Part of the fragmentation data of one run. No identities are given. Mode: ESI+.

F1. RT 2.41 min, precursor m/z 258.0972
MZ,Int.
104.064,175
124.086,65
128.154,58
141.121,100
172.070,98
182.914,94
186.168,69
197.107,80
211.164,58
216.061,56
222.093,54
223.276,49
224.232,49
230.124,43
239.297,135
240.200,411
241.113,1000

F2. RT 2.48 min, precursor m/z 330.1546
MZ,Int.
123.920,61
145.028,100
185.941,234
207.049,1000
253.208,49
270.228,54
272.180,76
312.117,126
313.094,177

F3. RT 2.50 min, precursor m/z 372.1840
MZ,Int.
134.113,68
149.075,76
179.128,90
186.044,103
187.113,98
220.096,49
224.282,54
249.127,117
279.097,63
287.044,59
311.288,65
313.150,120
314.185,163
318.360,69
320.790,83
328.272,83
336.383,84
337.236,133
354.239,316
355.200,1000
356.015,107
363.119,59

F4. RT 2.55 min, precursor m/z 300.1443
MZ,Int.
138.910,49
165.030,105
168.118,85
236.294,58
240.001,123
254.185,71
258.094,47
265.084,45
271.092,43
272.162,231
282.191,393
283.101,1000
283.808,46

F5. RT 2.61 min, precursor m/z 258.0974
MZ,Int.
108.035,88
130.123,57
133.110,62
136.955,41
143.158,111
153.102,133
164.964,150
170.121,95
171.870,67
183.116,75
193.919,92
195.097,102
200.073,120
213.049,180
226.091,101
230.272,65
239.292,173
240.233,619
241.084,1000

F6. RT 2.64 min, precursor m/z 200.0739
MZ,Int.
141.128,111
154.112,47
158.023,117
159.077,79
168.145,81
171.990,66
182.151,1000

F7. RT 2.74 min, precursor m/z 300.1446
MZ,Int.
81.079,214
99.096,78
164.926,423
179.179,120
193.917,49
201.096,66
205.153,58
207.085,49
210.939,55
214.154,56
214.940,74
218.125,118
239.055,78
241.068,49
258.094,67
265.186,242
268.221,68
270.105,167
272.000,193
272.848,60
282.125,559
283.186,1000

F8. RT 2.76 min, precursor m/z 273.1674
MZ,Int.
83.101,73
118.976,158
124.098,171
144.953,200
149.160,186
173.153,81
175.049,104
183.126,292
189.131,138
191.069,145
197.217,119
207.146,55
215.258,140
217.154,123
227.181,557
231.196,78
240.987,179
241.734,151
243.238,146
245.250,470
255.259,1000
256.303,83

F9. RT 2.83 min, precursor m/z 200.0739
MZ,Int.
140.007,41
141.858,139
154.914,88
159.096,138
165.081,47
182.121,1000
183.047,129

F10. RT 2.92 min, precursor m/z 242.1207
MZ,Int.
98.058,45
106.057,40
109.144,92
123.142,100
126.067,43
142.111,110
145.062,66
151.188,51
163.903,78
168.102,80
200.155,155
202.074,199
210.158,61
223.858,1000
225.009,583

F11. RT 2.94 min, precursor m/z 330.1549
MZ,Int.
145.091,88
186.073,260
207.127,1000
258.199,68
288.138,42
295.158,52
302.864,251
312.222,92
313.193,211
320.938,60

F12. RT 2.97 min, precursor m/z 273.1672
MZ,Int.
124.050,41
135.149,46
137.069,313
145.141,120
150.976,80
182.085,41
191.121,56
212.168,115
213.087,333
214.019,115
215.086,142
227.075,194
229.801,186
241.201,113
243.195,56
245.196,227
255.182,1000
256.149,459

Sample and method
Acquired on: LTQ Velos ETD
Sample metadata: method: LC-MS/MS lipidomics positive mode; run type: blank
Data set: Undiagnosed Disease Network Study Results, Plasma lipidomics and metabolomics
